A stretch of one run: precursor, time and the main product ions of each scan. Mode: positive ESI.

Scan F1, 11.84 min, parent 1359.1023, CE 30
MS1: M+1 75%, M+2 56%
S, 15-50%: 267.5848 | VS, >50%: 184.0731; 313.4081

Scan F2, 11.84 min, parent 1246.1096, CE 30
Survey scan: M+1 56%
VS, >50%: 1175.6091; 269.3205; 190.4313; 282.8358

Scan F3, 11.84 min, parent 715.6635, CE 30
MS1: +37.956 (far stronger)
M, 4-15%: 592.5273; 570.5431; 394.2554; 565.9991; 275.8576; 135.1160; 332.0916; 302.2525 | S, 15-50%: 102.1278; 146.9817 | VS, >50%: 575.5051

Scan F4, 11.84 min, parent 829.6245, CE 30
M, 4-15%: 341.3091; 291.1324; 182.8552; 468.8907 | S, 15-50%: 771.4869; 146.9820; 602.5242; 184.0746; 601.5161 | VS, >50%: 647.5008

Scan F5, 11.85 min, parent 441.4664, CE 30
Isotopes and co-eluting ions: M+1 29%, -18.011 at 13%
S, 15-50%: 297.0318; 85.1016; 57.0067; 70.0667 | VS, >50%: 97.1012; 111.1168

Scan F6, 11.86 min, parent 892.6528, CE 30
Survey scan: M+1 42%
M, 4-15%: 376.3991 | VS, >50%: 184.0728

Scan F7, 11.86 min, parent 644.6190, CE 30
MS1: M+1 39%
S, 15-50%: 183.0831; 116.0018; 130.9005 | VS, >50%: 133.0862; 89.0593; 352.9972

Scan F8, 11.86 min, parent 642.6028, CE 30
VS, >50%: 458.9016; 558.6934; 188.1841; 284.2278; 240.8011

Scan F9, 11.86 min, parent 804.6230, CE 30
M, 4-15%: 146.9819; 212.5850; 98.6840; 89.0148; 434.6437; 188.4985; 153.4692 | VS, >50%: 184.0733

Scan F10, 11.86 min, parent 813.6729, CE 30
W, <4%: 124.9998; 187.0819 | M, 4-15%: 86.0966 | S, 15-50%: 185.0766; 186.0776 | VS, >50%: 184.0731

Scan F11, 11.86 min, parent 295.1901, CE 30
VS, >50%: 101.3968; 130.5502; 241.7867

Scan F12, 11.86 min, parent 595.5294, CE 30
VS, >50%: 113.0599; 95.0491; 376.1863; 152.9728

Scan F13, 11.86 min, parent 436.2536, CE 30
VS, >50%: 149.0241; 156.0366; 80.6224; 419.4432; 62.4959

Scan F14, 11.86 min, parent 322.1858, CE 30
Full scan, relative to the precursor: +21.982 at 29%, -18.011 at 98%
VS, >50%: 132.7450; 69.3441; 90.4550; 55.1731; 205.8841

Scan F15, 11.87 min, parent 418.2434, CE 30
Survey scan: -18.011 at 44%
VS, >50%: 59.8814; 70.0117; 291.0300; 109.4955; 105.2448; 144.3355; 134.2406; 110.7641; 87.9478; 64.3785; 159.2261

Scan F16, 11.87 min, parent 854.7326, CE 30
M, 4-15%: 128.8264; 460.8763; 405.2926 | VS, >50%: 184.0724

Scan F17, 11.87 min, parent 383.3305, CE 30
S, 15-50%: 298.2801; 110.6151; 56.5996; 54.1738; 73.7302 | VS, >50%: 383.3289

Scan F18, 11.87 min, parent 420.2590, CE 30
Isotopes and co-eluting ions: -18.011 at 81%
VS, >50%: 99.5579; 69.4228; 82.1906; 53.0170; 52.1813

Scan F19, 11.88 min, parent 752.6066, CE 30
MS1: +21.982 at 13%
W, <4%: 86.0962 | VS, >50%: 184.0732

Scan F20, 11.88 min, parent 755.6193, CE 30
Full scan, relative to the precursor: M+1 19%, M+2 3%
W, <4%: 86.0963; 187.0809 | M, 4-15%: 615.5259 | S, 15-50%: 185.0766; 186.0776 | VS, >50%: 184.0731

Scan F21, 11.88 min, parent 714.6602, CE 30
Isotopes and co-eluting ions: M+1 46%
S, 15-50%: 499.2360; 123.9347; 609.5359; 407.1104; 347.7881 | VS, >50%: 102.1279

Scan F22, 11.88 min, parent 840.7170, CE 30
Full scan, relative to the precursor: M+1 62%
S, 15-50%: 120.2142; 200.7052; 142.6828; 117.9548; 217.7775 | VS, >50%: 184.0744

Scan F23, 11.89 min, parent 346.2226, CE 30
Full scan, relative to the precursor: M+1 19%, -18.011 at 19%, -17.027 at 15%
VS, >50%: 70.3950; 69.1300; 154.3350; 113.0592; 55.9861; 341.1285; 70.4001; 54.1007

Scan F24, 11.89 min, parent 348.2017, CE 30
VS, >50%: 169.0872; 111.9167; 221.8297; 288.7332

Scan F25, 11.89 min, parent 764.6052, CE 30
M, 4-15%: 86.0965; 511.3913; 597.4368; 293.1102; 516.2508 | S, 15-50%: 146.9819; 592.5256 | VS, >50%: 184.0728

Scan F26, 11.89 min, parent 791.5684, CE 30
M, 4-15%: 133.9527; 156.8746 | S, 15-50%: 86.0962; 162.9563; 732.4894; 146.9819 | VS, >50%: 184.0730

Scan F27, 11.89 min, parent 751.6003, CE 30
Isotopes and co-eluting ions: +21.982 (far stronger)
W, <4%: 86.0963 | VS, >50%: 184.0731

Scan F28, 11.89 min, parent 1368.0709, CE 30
S, 15-50%: 163.4395; 228.3257; 368.7229; 193.7595; 184.3090; 698.7437 | VS, >50%: 184.0738

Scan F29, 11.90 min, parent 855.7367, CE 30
S, 15-50%: 184.0736; 146.9822; 797.5021; 683.7628; 534.1530; 830.3424; 500.2973 | VS, >50%: 673.5187

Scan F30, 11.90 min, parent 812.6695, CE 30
W, <4%: 86.0963; 124.9995 | M, 4-15%: 186.0776 | S, 15-50%: 185.0765 | VS, >50%: 184.0731

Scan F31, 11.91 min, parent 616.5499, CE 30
VS, >50%: 570.3569; 113.0599; 173.0813; 572.1318

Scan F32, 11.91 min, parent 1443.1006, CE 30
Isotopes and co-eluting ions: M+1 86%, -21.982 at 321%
S, 15-50%: 222.8093 | VS, >50%: 184.0740

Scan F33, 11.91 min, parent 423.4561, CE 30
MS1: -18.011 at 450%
VS, >50%: 58.8594; 79.6447; 115.5922; 187.0613; 69.8110; 301.2198; 200.9017

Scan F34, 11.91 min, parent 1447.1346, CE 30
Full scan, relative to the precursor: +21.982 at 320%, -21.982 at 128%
VS, >50%: 184.0735; 150.1971; 531.9800; 352.3351

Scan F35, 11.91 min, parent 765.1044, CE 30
M, 4-15%: 86.0964; 623.5160; 150.1963; 120.0062 | S, 15-50%: 146.9814; 592.5334 | VS, >50%: 184.0731

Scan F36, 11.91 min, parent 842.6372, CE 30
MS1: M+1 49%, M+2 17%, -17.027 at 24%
M, 4-15%: 784.5999; 759.3776; 425.9569; 254.7368 | VS, >50%: 184.0733

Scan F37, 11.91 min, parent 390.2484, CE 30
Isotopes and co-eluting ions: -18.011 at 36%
M, 4-15%: 78.6856; 71.0856; 222.6156; 348.6647; 240.4878; 70.5221 | VS, >50%: 149.0230

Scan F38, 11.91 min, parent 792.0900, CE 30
M, 4-15%: 732.4991; 146.9821; 733.5026; 471.9529; 479.1488; 84.1147 | S, 15-50%: 162.9557; 86.0965 | VS, >50%: 184.0731

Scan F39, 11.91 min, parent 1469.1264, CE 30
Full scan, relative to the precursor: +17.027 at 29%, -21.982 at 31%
M, 4-15%: 575.5053; 753.6135; 185.0773; 1087.8942; 610.3152; 352.8804 | S, 15-50%: 613.5195 | VS, >50%: 184.0730

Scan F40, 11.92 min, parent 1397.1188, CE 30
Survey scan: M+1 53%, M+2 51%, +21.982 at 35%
VS, >50%: 1190.2950; 197.6225; 840.7247; 972.7720; 395.5039; 165.4952

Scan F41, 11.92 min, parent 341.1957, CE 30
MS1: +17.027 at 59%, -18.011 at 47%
VS, >50%: 216.1690; 104.1558; 107.1013; 110.6997; 185.2805; 111.0237

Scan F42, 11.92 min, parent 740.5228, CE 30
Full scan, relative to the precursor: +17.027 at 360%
S, 15-50%: 99.8942; 284.6360; 678.8502 | VS, >50%: 599.5034

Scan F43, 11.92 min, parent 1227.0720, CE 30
VS, >50%: 136.0813; 184.0732; 374.9160; 144.0291; 1171.9546; 386.4661

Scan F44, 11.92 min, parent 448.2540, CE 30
VS, >50%: 304.3849; 133.9552; 71.5767

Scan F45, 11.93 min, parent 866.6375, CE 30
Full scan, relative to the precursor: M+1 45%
W, <4%: 680.3221; 395.8924; 205.7603 | M, 4-15%: 808.5894 | VS, >50%: 184.0731

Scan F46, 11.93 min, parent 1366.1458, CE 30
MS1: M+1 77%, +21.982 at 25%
S, 15-50%: 192.2210; 610.1440; 268.1368; 306.3628; 378.3782; 281.0948 | VS, >50%: 184.0741; 1272.7893

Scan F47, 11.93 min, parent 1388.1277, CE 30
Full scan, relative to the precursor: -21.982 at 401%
VS, >50%: 184.0732; 223.7645; 1337.3586; 201.2576; 438.4395

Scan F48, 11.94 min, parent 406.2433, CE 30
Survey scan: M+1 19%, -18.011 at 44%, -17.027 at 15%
VS, >50%: 73.1392; 356.0950; 99.0072; 74.4366

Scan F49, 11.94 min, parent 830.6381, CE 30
W, <4%: 647.3610; 439.8993; 95.0857 | M, 4-15%: 625.5160; 341.3047; 487.2238 | S, 15-50%: 771.4929; 648.5007 | VS, >50%: 647.5004; 184.0730; 146.9815

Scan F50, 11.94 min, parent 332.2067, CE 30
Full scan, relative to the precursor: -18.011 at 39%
VS, >50%: 71.6901; 323.2715; 221.7834; 282.2299; 195.5100; 89.1361

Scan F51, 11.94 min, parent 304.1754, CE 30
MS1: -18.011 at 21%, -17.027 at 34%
VS, >50%: 85.5428; 61.4571; 174.2269; 51.9837; 59.8603

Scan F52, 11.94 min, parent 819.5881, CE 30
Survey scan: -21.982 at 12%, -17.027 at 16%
M, 4-15%: 577.1696 | S, 15-50%: 603.5317; 146.9814 | VS, >50%: 184.0735

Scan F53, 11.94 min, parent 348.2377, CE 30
VS, >50%: 169.0855; 54.9967; 85.9780; 97.8760; 144.0131; 125.0603

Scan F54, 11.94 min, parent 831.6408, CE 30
M, 4-15%: 627.5336; 626.5240; 185.0771; 342.3113; 167.1686; 269.0264 | S, 15-50%: 772.4902; 773.4970; 647.5079 | VS, >50%: 146.9814; 184.0733; 648.5034; 649.5144

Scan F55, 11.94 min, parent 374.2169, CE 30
VS, >50%: 188.4836; 339.3980; 56.8905; 148.7484; 80.4790; 57.2155

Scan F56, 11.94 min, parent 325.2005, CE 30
VS, >50%: 52.9896; 67.4787; 273.6263; 274.1717

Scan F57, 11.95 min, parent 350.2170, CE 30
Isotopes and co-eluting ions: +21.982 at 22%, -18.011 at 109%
VS, >50%: 152.8378; 191.8082; 280.8326; 75.9567; 164.8004; 70.0679; 165.8205

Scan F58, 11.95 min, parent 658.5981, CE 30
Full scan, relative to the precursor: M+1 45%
S, 15-50%: 274.0539; 117.1502; 72.8885 | VS, >50%: 89.0597; 133.0862

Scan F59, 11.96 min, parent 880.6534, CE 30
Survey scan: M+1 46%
W, <4%: 751.4811; 355.8445; 103.0382; 255.2741 | VS, >50%: 184.0730

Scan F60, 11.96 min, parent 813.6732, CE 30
W, <4%: 187.0806 | M, 4-15%: 86.0963 | S, 15-50%: 185.0765; 186.0775 | VS, >50%: 184.0731

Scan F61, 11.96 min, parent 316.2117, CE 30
VS, >50%: 111.0435; 82.0961; 81.0215; 316.2092; 200.1591

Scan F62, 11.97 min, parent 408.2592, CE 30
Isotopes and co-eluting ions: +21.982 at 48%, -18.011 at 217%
VS, >50%: 323.3203; 342.8099; 351.8809; 96.9408; 311.0945; 107.9924; 113.0000

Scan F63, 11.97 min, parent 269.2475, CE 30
VS, >50%: 172.3458; 67.1518; 174.2283; 201.4008; 221.8253; 207.9967; 67.0532; 101.7026; 65.1251

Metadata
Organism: Caenorhabditis elegans
Instrument: Thermo Orbitrap ID-X Tribrid
Medium: NGM plates with OP50, 51 mM NaCl
Method: positive mode lipidomics, C18
Time: day 1 adult
Material: whole worms (day 1 adults)
Genotype: wild type
Sample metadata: sample source: C.Elegans tissue
Dataset: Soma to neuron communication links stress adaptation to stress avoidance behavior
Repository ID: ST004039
